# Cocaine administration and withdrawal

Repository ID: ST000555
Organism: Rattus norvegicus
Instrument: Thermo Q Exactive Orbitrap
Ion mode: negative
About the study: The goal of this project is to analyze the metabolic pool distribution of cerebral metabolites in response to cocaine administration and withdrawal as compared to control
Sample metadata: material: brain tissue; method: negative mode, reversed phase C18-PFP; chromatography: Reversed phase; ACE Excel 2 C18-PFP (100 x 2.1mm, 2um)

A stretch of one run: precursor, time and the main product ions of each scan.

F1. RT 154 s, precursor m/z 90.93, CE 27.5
intense at m/z 90.96.
moderate at m/z 70.87; 58.92.
faint at m/z 88.92.

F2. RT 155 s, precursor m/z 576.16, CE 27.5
intense at m/z 559.08.
moderate at m/z 517.18.
faint at m/z 414.18; 500.22; 560.37.

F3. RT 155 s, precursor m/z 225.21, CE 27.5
intense at m/z 82.89; 207.13; 143.13.
moderate at m/z 81.05; 125.03; 208.18.
faint at m/z 192.10; 84.01; 181.04; 208.97.

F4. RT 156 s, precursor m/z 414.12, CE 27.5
intense at m/z 397.09; 341.10; 353.13; 396.34.
moderate at m/z 190.01.
faint at m/z 294.18; 293.12; 395.54; 334.07; 398.08; 355.15; 311.10; 352.09; 370.15; 192.13; 323.19; 275.18; 378.14; 379.19; 354.15; 342.08.

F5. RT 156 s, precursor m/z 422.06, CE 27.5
intense at m/z 405.03; 377.99.
moderate at m/z 334.03; 405.98.
faint at m/z 379.06.

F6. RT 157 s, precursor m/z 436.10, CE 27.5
intense at m/z 419.00.
moderate at m/z 420.14; 377.10; 360.12; 341.12.
faint at m/z 363.05; 245.16.

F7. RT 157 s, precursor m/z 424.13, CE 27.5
intense at m/z 407.03; 405.99.
moderate at m/z 379.18; 408.10.
faint at m/z 380.12; 345.03.

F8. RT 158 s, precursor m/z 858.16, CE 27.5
intense at m/z 827.64; 840.06; 826.88; 849.02; 840.93.
moderate at m/z 836.08; 757.03; 747.93; 818.37; 748.82; 837.04; 805.10; 517.19.
faint at m/z 828.66; 726.13; 783.96; 814.43; 426.30; 834.07; 796.05; 830.95; 831.78.

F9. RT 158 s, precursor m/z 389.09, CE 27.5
intense at m/z 307.06; 263.11.
moderate at m/z 308.10; 289.07; 245.19; 248.19; 264.11.
faint at m/z 309.15; 292.09; 230.20; 233.12; 290.03; 195.04; 231.19.

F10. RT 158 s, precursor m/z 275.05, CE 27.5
intense at m/z 231.09; 145.96.
moderate at m/z 203.03; 232.22; 157.92.
faint at m/z 101.99; 204.09; 230.17; 256.96; 114.01; 116.06.

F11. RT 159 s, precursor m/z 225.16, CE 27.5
intense at m/z 83.02; 207.14; 142.98.
moderate at m/z 80.94; 124.99; 208.22.
faint at m/z 209.19; 84.11; 181.22; 192.18.

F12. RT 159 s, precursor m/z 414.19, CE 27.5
intense at m/z 397.15; 341.08; 353.09; 396.41.
moderate at m/z 354.14; 190.10; 398.15; 342.22; 355.05; 334.09.
faint at m/z 338.16; 294.20; 370.21; 323.13; 311.22; 293.18; 191.16; 295.20; 192.12; 275.22; 369.40.

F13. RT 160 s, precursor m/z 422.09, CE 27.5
intense at m/z 405.01; 377.99.
moderate at m/z 334.16.

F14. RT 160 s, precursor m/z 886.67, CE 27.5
intense at m/z 855.68; 868.74.
moderate at m/z 869.57; 864.66; 856.52; 877.41; 859.64; 847.17; 862.66; 554.32; 846.40.
faint at m/z 865.49; 833.80; 837.50; 878.09; 446.26; 867.41; 756.88; 871.80; 861.09.

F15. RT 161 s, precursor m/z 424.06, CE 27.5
intense at m/z 407.02; 405.98.
moderate at m/z 379.04.
faint at m/z 380.11.

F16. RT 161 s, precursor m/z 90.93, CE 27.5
intense at m/z 90.91.
moderate at m/z 70.88; 59.00.
faint at m/z 88.84.

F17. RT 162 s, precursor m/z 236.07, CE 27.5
intense at m/z 88.05; 146.94; 164.01; 192.02.
moderate at m/z 218.06.
faint at m/z 175.09; 147.99; 118.04; 103.04.

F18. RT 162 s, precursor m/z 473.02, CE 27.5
intense at m/z 236.10.

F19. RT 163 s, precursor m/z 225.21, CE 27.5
intense at m/z 83.01; 207.19.
moderate at m/z 143.07; 80.99; 124.94; 181.12; 208.22.
faint at m/z 192.83; 180.46; 191.91; 83.97; 126.05.

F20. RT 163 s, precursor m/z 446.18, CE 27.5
intense at m/z 366.14.
moderate at m/z 367.14; 364.19; 365.46; 334.09.
faint at m/z 429.15.

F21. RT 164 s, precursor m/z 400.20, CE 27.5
intense at m/z 383.05; 192.06.
moderate at m/z 206.98; 189.99.

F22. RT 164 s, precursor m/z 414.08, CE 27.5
intense at m/z 355.09; 338.02.
moderate at m/z 396.08.
faint at m/z 397.05; 282.24.

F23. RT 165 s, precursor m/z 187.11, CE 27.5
intense at m/z 186.96; 106.90; 79.89; 80.97.
faint at m/z 108.06; 124.92; 169.14.

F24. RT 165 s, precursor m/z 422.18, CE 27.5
intense at m/z 405.06.
moderate at m/z 406.14; 378.10; 287.12.
faint at m/z 379.14.

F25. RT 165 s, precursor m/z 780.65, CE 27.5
intense at m/z 765.61; 482.29; 771.53; 762.84; 756.58; 674.48; 483.16.
moderate at m/z 766.53; 721.96; 665.59; 757.43; 675.39.
faint at m/z 772.53; 484.51; 712.81; 660.58; 400.10; 616.43; 668.45; 667.37; 513.88; 683.39.

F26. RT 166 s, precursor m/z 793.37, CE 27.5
intense at m/z 571.24; 777.01; 481.26; 703.09.
moderate at m/z 511.37; 775.33; 784.08; 631.17; 673.35; 674.48; 451.20; 777.72; 682.81; 572.30; 601.37; 685.95; 467.19; 748.08; 670.98; 749.29; 782.93; 769.42.

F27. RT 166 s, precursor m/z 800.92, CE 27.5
intense at m/z 400.14.
moderate at m/z 383.11.
faint at m/z 784.17.

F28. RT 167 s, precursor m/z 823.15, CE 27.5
intense at m/z 806.23; 422.11; 789.21; 400.24.
moderate at m/z 405.09; 812.93; 804.91.
faint at m/z 383.05; 792.20; 791.33; 807.19; 804.01; 777.91.

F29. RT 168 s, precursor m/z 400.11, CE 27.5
intense at m/z 192.07; 383.08; 206.96.
moderate at m/z 189.94.

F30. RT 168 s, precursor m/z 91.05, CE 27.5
intense at m/z 90.89.
moderate at m/z 70.97.
faint at m/z 59.00; 88.91.
